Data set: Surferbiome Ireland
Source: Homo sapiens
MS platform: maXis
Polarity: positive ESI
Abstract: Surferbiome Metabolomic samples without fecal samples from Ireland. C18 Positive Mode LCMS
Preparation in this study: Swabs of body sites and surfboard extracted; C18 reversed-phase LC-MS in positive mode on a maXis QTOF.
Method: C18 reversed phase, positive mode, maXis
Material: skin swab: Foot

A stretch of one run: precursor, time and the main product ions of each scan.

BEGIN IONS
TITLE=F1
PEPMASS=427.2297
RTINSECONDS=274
427.2281 100
425.3202 37
411.2408 69
408.2737 43
393.2575 37
377.2698 44
357.2386 32
333.1331 36
282.0907 33
275.1255 62
219.1425 43
175.1618 31
149.0596 34
111.0740 35
END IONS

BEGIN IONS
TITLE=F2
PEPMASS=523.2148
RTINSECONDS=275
523.2192 100
521.3422 41
521.3001 47
521.2876 33
521.2751 24
520.3476 27
487.3845 23
463.2035 21
337.1023 33
283.2101 21
233.0769 24
179.1143 22
153.0798 23
127.0777 20
END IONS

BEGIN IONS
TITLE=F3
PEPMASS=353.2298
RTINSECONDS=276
353.2299 100
351.2126 42
335.3097 12
335.2842 16
328.2133 12
259.2073 13
220.1263 13
207.0976 12
123.0850 14
121.1038 13
115.1307 13
111.0803 13
91.0490 12
89.0608 15
END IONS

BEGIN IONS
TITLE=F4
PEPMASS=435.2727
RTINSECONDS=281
435.2716 100
433.2603 30
433.2206 13
400.2406 12
394.1461 11
324.1743 10
251.1451 10
251.1231 10
245.1411 14
245.0797 16
229.1442 11
227.1279 19
139.0817 11
137.0985 11
END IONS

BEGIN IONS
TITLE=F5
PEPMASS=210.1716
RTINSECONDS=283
199.0697 8
175.0958 7
170.0793 8
164.1130 8
153.0847 7
150.0614 19
149.0953 8
149.0598 100
134.0778 7
132.0850 8
111.0425 7
105.0334 36
100.0986 12
99.0443 12
END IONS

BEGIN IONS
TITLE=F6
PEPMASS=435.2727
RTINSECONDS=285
435.2710 100
433.2542 24
433.2181 20
416.2761 27
400.2076 17
399.2383 39
338.1733 15
313.2061 16
289.0467 15
245.1374 31
227.1268 44
189.1209 18
188.8853 15
149.0997 17
END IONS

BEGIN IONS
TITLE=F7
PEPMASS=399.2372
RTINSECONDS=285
399.2324 100
397.2198 45
379.2418 68
304.0811 56
227.1301 65
221.1185 51
209.1180 47
194.1422 47
189.1039 52
183.1137 52
133.1038 49
129.0587 51
125.0957 46
111.1013 45
END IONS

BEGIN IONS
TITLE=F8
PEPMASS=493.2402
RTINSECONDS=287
493.2413 100
491.3025 22
491.2490 19
490.2729 14
305.1415 18
287.1684 13
284.1548 13
263.1817 15
249.1080 35
245.1429 16
229.1386 15
154.0951 15
125.1003 14
107.0881 20
END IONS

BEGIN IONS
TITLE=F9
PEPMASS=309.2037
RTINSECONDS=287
309.2014 76
293.2167 100
292.1948 97
289.1759 65
273.2010 62
217.1519 57
211.1335 65
205.0460 54
199.1457 61
179.9987 56
157.1401 70
137.0963 74
132.0807 54
123.0498 64
END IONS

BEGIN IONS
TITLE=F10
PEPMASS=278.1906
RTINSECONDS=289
278.1880 100
263.0722 18
252.1422 20
242.1458 24
225.1751 17
205.1019 27
197.1034 24
191.0802 23
178.0812 17
171.1391 20
153.0851 23
104.0734 21
95.0819 17
93.0709 20
END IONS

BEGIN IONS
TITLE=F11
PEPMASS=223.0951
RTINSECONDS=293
207.0488 21
205.1084 11
177.0529 100
167.1085 11
167.0366 14
166.0694 16
165.0463 13
163.1137 14
150.0258 14
149.0231 64
121.0294 24
116.0582 13
97.0749 12
97.0612 18
END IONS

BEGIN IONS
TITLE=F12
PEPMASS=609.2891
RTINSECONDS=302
609.2860 100
607.3264 40
606.4622 21
606.2945 23
592.3064 15
555.3597 15
339.1111 19
338.1061 19
337.1027 39
299.1514 16
261.1152 17
233.0760 14
125.0972 19
116.0819 17
END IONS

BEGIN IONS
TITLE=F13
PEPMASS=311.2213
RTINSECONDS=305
293.2110 67
292.1582 57
275.2066 62
249.0830 100
248.0989 67
229.1082 59
222.1365 57
211.9401 57
210.1555 63
153.0873 57
134.0711 58
123.1181 58
85.0621 56
80.8726 55
END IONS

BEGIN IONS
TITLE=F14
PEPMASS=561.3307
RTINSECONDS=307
561.3373 100
559.3236 84
543.3951 44
543.3201 56
525.3120 66
387.2338 65
373.2218 66
369.2310 44
369.2204 44
357.1974 39
353.2017 45
213.1151 41
123.0763 50
109.0990 37
END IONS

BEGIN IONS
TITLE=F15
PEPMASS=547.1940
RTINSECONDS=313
545.3098 6
530.3421 5
527.2954 7
387.2401 12
351.2119 6
339.1128 7
338.1065 34
337.2375 6
337.1053 100
335.2192 7
325.2483 5
275.1432 6
233.0801 19
125.0968 5
END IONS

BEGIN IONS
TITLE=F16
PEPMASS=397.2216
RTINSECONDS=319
397.2205 100
378.3919 35
361.2612 30
359.2485 34
274.1092 37
239.1701 40
228.1860 37
227.2141 33
189.1098 44
149.0612 30
137.0640 32
127.1139 31
95.0878 33
83.0503 43
END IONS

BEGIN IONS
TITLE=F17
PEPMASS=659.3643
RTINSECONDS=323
659.3663 29
623.3411 58
472.2555 18
453.2461 55
415.2327 26
371.2255 18
361.2021 16
345.1670 19
335.1789 23
267.1694 17
227.1274 100
181.1232 29
171.0998 23
133.0855 18
END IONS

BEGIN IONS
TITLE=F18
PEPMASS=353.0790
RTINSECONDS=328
353.0790 100
351.2172 26
337.2094 26
281.1804 23
229.1958 22
181.1341 21
179.0986 23
175.1383 24
161.1323 45
160.1220 28
141.1243 25
129.0643 23
111.0888 33
103.0740 22
END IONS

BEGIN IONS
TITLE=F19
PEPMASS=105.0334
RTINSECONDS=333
105.0334 100
75.8838 13
END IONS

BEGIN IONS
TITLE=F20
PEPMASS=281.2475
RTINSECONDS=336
281.2505 100
263.2393 88
249.0987 63
246.2339 47
246.1615 46
245.2267 49
240.1451 55
220.0612 47
169.1010 46
167.1421 50
165.0891 49
161.1296 48
150.1428 50
111.0803 58
END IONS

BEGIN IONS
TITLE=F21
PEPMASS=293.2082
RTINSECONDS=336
293.2110 100
277.2274 27
275.1699 30
263.0879 30
259.0634 27
249.1929 26
246.1864 29
217.1607 33
213.1660 29
195.1433 27
167.1447 29
160.0741 26
157.0827 29
151.1118 28
END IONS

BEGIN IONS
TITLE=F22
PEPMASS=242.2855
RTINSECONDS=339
242.2826 100
225.1745 12
225.1178 10
209.1220 13
207.1760 12
207.0517 11
191.0550 18
165.0923 11
141.0898 13
125.0711 11
113.0626 11
95.0836 13
86.0568 18
83.0863 11
END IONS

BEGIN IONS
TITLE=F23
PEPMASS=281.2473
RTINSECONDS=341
281.2441 100
264.2399 33
245.2220 40
181.1631 32
179.1399 39
167.1497 38
155.1446 47
147.1221 44
139.1485 55
123.1197 55
111.1133 46
97.1014 42
95.0866 54
83.0840 70
END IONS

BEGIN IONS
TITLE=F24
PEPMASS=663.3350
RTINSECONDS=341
663.3321 100
661.3825 36
475.2280 27
437.2192 30
353.2108 15
353.0815 21
351.2194 23
349.2023 28
349.1636 20
338.1035 15
337.1040 48
227.1233 18
220.1557 14
97.1012 18
END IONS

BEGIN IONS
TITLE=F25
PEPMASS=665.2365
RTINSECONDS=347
353.1264 4
353.0772 10
352.1255 19
351.1210 100
338.1072 18
337.1049 83
END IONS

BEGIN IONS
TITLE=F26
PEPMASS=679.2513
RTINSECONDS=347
367.1375 4
367.0983 4
366.1408 17
365.1370 100
351.1203 20
338.1084 14
337.1055 60
END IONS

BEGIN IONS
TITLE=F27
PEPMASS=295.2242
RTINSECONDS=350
295.2255 100
279.2312 40
277.2436 29
277.2161 35
276.7010 24
182.1597 24
177.1270 40
145.0999 26
141.1263 24
139.0722 25
133.1020 25
131.0795 24
99.0809 26
85.1042 25
END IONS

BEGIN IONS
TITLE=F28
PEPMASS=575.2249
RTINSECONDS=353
573.3605 18
555.3580 19
555.2993 20
366.1415 31
365.1368 55
361.2097 18
339.1141 18
338.1071 39
337.1053 82
335.0708 18
314.2793 30
313.2732 100
261.1096 28
243.1580 25
END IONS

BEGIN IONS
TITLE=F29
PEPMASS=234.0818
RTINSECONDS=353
217.1986 100
217.1006 68
215.1413 56
208.2063 41
199.1008 38
197.1367 45
195.0795 64
191.1789 57
187.8186 38
168.0892 73
163.9630 39
151.1139 45
107.0881 41
105.0314 74
END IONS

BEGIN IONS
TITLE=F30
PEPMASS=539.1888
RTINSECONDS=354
539.1908 100
537.3395 12
512.4636 6
498.4828 7
343.7526 6
337.1044 15
331.1906 11
329.2489 7
320.6516 7
237.1219 7
143.1076 6
133.0992 6
115.0753 6
99.0929 7
END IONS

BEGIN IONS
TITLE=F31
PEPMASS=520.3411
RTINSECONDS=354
520.3348 100
518.3200 39
484.2784 46
285.1069 38
275.1510 41
233.0778 48
217.1460 54
213.1138 38
193.0846 50
184.0716 82
177.1150 46
168.1124 47
163.0733 45
111.0782 61
END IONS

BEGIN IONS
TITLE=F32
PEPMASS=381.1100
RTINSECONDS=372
381.1109 100
379.1180 13
365.2933 10
364.2492 11
362.2337 10
358.7050 12
347.2956 10
345.2353 10
338.2022 13
319.0941 12
281.2497 13
257.2490 10
165.1204 11
133.0913 12
END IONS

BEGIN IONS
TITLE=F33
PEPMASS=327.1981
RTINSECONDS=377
327.1943 100
311.2115 28
310.2429 30
287.1921 35
267.1755 59
225.1273 27
223.1453 30
213.0532 32
209.0708 27
197.1201 26
187.1493 53
171.0123 77
111.1182 31
98.1061 31
END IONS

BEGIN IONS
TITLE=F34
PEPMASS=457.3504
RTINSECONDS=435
457.3510 100
455.3460 7
439.3594 7
438.3468 7
437.2883 6
411.3235 6
327.2851 8
326.2888 6
325.2897 10
281.2501 6
245.2307 7
213.1287 8
191.1767 12
112.1262 7
END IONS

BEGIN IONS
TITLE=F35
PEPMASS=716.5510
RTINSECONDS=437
716.5485 100
714.4780 29
666.4957 28
492.2814 28
419.3522 28
371.2343 28
339.1830 29
319.1299 32
251.1315 30
217.0992 29
213.1128 40
177.1128 44
167.1087 33
89.0589 30
END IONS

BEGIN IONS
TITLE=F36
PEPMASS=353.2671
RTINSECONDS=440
353.2635 100
351.2123 43
337.3075 25
333.2273 28
331.3937 28
331.3053 24
329.2009 22
263.2297 22
205.0801 26
197.0863 23
181.9695 29
175.1512 24
159.0044 23
151.0943 31
END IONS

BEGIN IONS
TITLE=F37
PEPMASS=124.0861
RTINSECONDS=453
124.0866 100
124.0550 8
124.0368 7
123.0894 14
END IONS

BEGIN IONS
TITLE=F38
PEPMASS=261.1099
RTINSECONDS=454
261.1124 100
236.8850 15
227.1240 9
209.1138 26
204.1846 20
201.1397 19
199.1094 14
195.1074 13
172.8753 14
145.0499 17
119.0868 16
101.0557 19
END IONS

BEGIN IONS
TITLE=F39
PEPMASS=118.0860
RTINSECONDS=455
118.0859 100
104.0998 18
END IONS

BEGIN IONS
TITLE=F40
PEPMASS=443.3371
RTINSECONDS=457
443.3354 100
441.3598 24
441.3328 22
423.3689 13
407.3621 15
359.2520 14
345.2811 17
271.2401 14
271.2008 18
255.1465 13
205.1941 21
193.0941 13
177.1116 14
147.1138 17
END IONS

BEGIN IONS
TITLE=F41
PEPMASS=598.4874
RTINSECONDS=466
598.4855 100
590.8842 14
582.4617 19
581.4625 41
529.3945 14
421.3477 20
365.2652 13
283.1476 19
282.1806 14
179.1248 13
177.1128 33
141.0720 13
137.1311 19
95.1010 13
END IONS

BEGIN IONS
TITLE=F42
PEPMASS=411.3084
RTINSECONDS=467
411.3056 100
395.2914 15
341.2874 14
325.2847 14
311.1442 14
299.1957 13
295.2307 14
265.2038 14
247.1634 13
153.0921 14
137.1078 16
123.0475 16
99.0829 14
81.0675 14
END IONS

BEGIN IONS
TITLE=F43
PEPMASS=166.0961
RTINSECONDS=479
166.0967 100
149.0698 16
148.1062 18
125.0893 18
124.0869 34
118.0260 12
108.0074 17
107.0222 10
END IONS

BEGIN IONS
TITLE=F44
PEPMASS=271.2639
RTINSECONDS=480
271.2679 100
253.1813 20
251.2426 27
226.1721 16
216.0139 15
209.1941 16
186.1550 16
153.0062 15
129.1252 18
125.1046 18
117.0928 15
103.0739 17
99.1206 17
97.0992 20
END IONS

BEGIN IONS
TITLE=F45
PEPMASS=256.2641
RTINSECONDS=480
256.2604 100
239.1457 29
212.1167 23
200.1568 15
199.1008 18
195.1395 27
163.0714 57
160.0891 23
149.0609 19
133.0877 36
131.0864 15
128.1197 25
125.1001 20
81.0729 27
END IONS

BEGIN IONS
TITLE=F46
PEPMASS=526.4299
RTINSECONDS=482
526.4279 89
510.4319 28
509.4047 100
485.3704 29
468.3513 30
450.3369 27
359.2065 30
277.2640 30
229.1415 26
227.1269 44
207.0978 26
203.1689 26
155.1059 27
133.0851 43
END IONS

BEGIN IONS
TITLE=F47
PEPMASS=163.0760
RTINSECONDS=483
163.0769 100
154.8610 11
150.9577 12
148.0846 14
137.1174 15
135.9676 15
134.9635 11
105.0342 41
103.0518 22
100.0730 12
95.0625 17
93.0671 12
78.0377 3
END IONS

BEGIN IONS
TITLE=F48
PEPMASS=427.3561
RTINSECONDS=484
427.3603 100
425.3379 90
409.3496 51
397.3306 50
367.3414 66
303.2366 56
227.1772 57
205.1914 72
189.1699 61
162.1333 64
161.1350 76
159.1151 68
97.1002 93
95.0817 54
END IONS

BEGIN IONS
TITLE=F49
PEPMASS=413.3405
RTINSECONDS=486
413.3366 100
411.3551 38
411.3212 33
396.3764 58
275.2769 28
255.2106 33
227.1764 29
216.1893 29
213.1632 29
163.1449 30
155.1059 29
155.0737 28
120.0910 31
109.0637 28
END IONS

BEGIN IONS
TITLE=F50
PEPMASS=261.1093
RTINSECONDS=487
261.1107 100
245.2202 8
209.1565 16
207.1461 12
145.1191 10
139.0934 13
134.9978 12
82.0945 15
END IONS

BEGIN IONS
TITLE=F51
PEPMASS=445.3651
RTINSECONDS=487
445.3643 100
443.3986 16
443.3368 50
427.3558 15
377.1196 13
227.1774 16
215.1789 14
213.1629 14
207.2148 14
205.1169 14
181.1016 13
159.1146 18
153.0872 13
145.0999 14
END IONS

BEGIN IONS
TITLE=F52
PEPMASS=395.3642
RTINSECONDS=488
395.3606 72
393.3510 77
378.3282 61
377.3230 100
337.1049 77
325.2918 52
195.1248 93
159.1159 78
157.0975 54
149.1360 55
135.1133 60
133.1039 52
83.0627 57
75.0222 64
END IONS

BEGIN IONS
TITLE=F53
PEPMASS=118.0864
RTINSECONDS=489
118.1235 16
118.0869 100
117.9550 8
117.0629 8
END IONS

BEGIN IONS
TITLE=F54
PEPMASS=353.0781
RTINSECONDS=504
353.0750 100
351.2134 33
351.1817 22
343.7928 25
331.3039 46
324.3747 26
313.2920 23
224.1376 33
204.1416 24
195.0987 23
125.1356 30
113.0837 34
103.0577 24
101.0395 28
END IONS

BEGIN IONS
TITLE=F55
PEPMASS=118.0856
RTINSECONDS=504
118.1556 5
118.1232 18
118.0891 100
118.0087 6
117.1078 12
117.0906 12
END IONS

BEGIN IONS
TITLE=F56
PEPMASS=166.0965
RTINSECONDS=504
166.0967 100
152.9249 15
151.0966 10
149.0671 15
141.1712 19
139.1168 20
125.0822 10
125.0667 8
124.0845 85
120.0860 16
117.0669 4
82.0242 17
END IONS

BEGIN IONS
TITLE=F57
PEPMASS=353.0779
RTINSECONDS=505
353.0749 35
351.2096 100
351.1791 29
349.3101 23
336.3258 23
331.3464 22
317.3070 28
313.6914 32
302.1842 24
261.1855 26
235.1286 24
183.0893 33
167.0751 25
151.0917 24
END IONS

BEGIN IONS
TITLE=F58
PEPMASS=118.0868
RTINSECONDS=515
118.0852 100
85.6040 24
END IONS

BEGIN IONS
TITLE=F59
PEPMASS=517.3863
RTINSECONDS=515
517.3867 100
515.8629 30
515.3619 49
481.3951 44
370.3571 31
341.3138 30
262.1539 25
261.1506 52
199.1375 27
189.0878 27
189.0127 26
147.0656 26
123.1183 30
87.0427 26
END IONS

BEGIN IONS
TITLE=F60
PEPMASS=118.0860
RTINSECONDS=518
118.0844 100
102.0534 16
101.0917 22
75.0517 11
END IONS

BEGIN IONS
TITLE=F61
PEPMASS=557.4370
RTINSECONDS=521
557.4390 100
532.0239 22
442.3327 17
334.1972 22
311.7025 19
299.2203 18
271.7148 17
262.1635 17
209.1109 18
193.1216 18
192.1395 20
147.0824 17
133.0902 36
100.0550 19
END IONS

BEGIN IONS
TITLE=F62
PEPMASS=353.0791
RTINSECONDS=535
353.0766 19
351.2495 19
351.2110 100
351.1754 21
351.1149 27
321.3285 25
313.1922 19
305.0665 22
303.3053 22
286.1754 19
232.1059 19
205.1116 17
162.9896 22
105.0674 22
END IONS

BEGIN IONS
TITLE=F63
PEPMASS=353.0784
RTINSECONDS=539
351.2152 100
351.1877 76
334.2914 43
324.2103 32
316.1081 21
312.9986 28
292.1005 26
286.8347 33
226.9530 30
160.0816 29
158.9694 27
126.8404 32
81.0962 27
80.9459 22
END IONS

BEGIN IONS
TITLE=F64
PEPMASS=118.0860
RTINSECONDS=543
118.0852 100
100.0727 33
END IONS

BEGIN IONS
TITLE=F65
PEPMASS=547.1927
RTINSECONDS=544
545.4119 91
545.3704 24
473.2907 23
340.1093 24
338.1029 35
337.1037 100
305.1978 27
261.1424 48
235.1071 28
233.0876 24
232.0721 29
204.0676 28
201.0771 30
117.0883 25
END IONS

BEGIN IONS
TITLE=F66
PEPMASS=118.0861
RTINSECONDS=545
118.0874 100
102.0530 30
END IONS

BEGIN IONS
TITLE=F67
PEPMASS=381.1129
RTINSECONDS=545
379.2094 100
379.1561 59
365.2019 43
359.1981 49
358.8817 42
357.1816 59
341.3605 46
338.1033 54
335.2838 43
296.3313 48
267.1071 66
195.1263 50
150.0841 64
114.0899 41
END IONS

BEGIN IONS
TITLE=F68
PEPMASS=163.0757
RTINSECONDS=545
163.0718 100
136.1132 56
134.9653 44
122.0856 38
122.0681 23
107.0599 48
105.0323 41
91.0489 41
81.0692 44
END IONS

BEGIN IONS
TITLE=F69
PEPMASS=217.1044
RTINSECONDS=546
217.1053 100
203.0692 23
183.0972 9
161.1167 16
160.0838 19
122.0703 20
121.1080 24
91.0508 21
END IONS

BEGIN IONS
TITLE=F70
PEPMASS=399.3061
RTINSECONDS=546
399.3099 100
381.3192 15
360.2160 13
338.1105 14
296.1191 12
239.0800 12
237.1689 13
225.1683 13
191.1015 11
190.0533 14
181.0961 13
125.0955 14
97.0650 13
83.0862 11
END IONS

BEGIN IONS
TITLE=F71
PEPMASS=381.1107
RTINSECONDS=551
379.2007 66
364.3102 62
363.2532 62
338.3457 73
323.1487 52
297.1576 65
235.0988 75
196.1418 100
179.0933 53
173.1317 70
154.0779 75
123.0809 62
117.0887 66
85.1044 83
END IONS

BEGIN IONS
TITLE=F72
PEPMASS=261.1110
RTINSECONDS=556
261.1115 100
259.1530 10
243.1238 8
242.1144 5
220.1205 10
219.1572 12
207.1448 24
205.0830 12
184.0995 2
160.1067 10
149.1337 16
124.0507 12
118.9695 7
74.9173 14
END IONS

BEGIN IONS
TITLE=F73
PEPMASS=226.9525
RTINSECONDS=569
211.8829 7
211.1024 34
210.0898 29
161.9689 40
158.9661 63
149.0638 39
142.9939 26
113.0588 34
107.9726 31
105.0309 35
91.9602 25
90.9758 100
83.0830 39
END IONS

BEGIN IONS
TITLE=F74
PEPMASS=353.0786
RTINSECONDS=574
353.0750 65
351.2639 19
351.2159 100
335.2758 15
313.1852 16
283.9905 15
231.1862 14
227.1179 14
191.0911 18
183.1004 17
152.1003 16
131.9391 22
104.0794 15
89.0590 17
END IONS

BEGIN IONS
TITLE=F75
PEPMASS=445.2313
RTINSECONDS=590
445.2360 100
443.3326 99
443.2211 17
343.1743 29
333.1107 22
310.9791 18
289.1787 16
259.0333 22
210.0860 17
174.9405 22
165.0896 18
156.9330 16
143.1025 17
132.1019 16
END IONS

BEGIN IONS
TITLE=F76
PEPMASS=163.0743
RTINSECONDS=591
163.0751 100
148.0886 18
131.8540 2
126.0351 19
105.0319 49
END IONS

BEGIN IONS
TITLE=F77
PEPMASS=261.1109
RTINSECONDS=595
261.1118 100
243.1205 11
219.1228 13
214.0869 11
209.1709 9
195.9520 12
176.0783 9
158.0832 9
138.1035 17
126.0235 11
107.0900 14
106.9872 9
90.9773 18
85.0657 11
END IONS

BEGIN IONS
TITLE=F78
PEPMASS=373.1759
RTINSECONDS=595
370.0540 58
355.1936 49
337.2087 49
311.1862 63
292.1512 65
245.8557 49
243.1236 48
233.0818 52
223.1388 67
213.1136 100
208.1286 53
151.0086 57
149.0611 66
106.0352 62
END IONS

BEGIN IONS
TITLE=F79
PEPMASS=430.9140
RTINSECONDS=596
429.3555 8
429.2618 7
421.1939 9
416.2072 6
396.3038 8
362.9230 10
294.9726 7
292.9741 6
243.0958 6
233.0788 7
226.9517 100
158.9644 18
133.0854 6
90.9774 32
END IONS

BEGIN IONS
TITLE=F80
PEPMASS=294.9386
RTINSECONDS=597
254.1549 7
250.8806 9
237.1172 9
227.9542 6
227.1266 7
226.9517 66
214.1073 6
212.1224 11
176.9763 11
172.0918 10
160.9690 8
158.9628 100
107.0545 12
90.9759 73
END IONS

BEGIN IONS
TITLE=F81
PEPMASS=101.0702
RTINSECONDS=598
101.0679 89
98.0065 100
97.0299 40
97.0162 35
95.9481 26
90.8954 12
88.9998 52
88.0230 55
86.9405 25
84.9429 21
79.0187 32
76.9316 13
END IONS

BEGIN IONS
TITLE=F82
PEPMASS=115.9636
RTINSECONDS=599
115.9626 100
114.0222 31
END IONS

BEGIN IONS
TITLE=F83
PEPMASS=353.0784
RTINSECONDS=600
353.0778 100
351.2121 40
350.7271 23
342.3789 17
328.8148 22
301.9044 15
293.0625 18
282.8890 16
277.7935 16
270.8729 19
230.1400 22
199.0277 18
139.9834 17
127.9846 21
END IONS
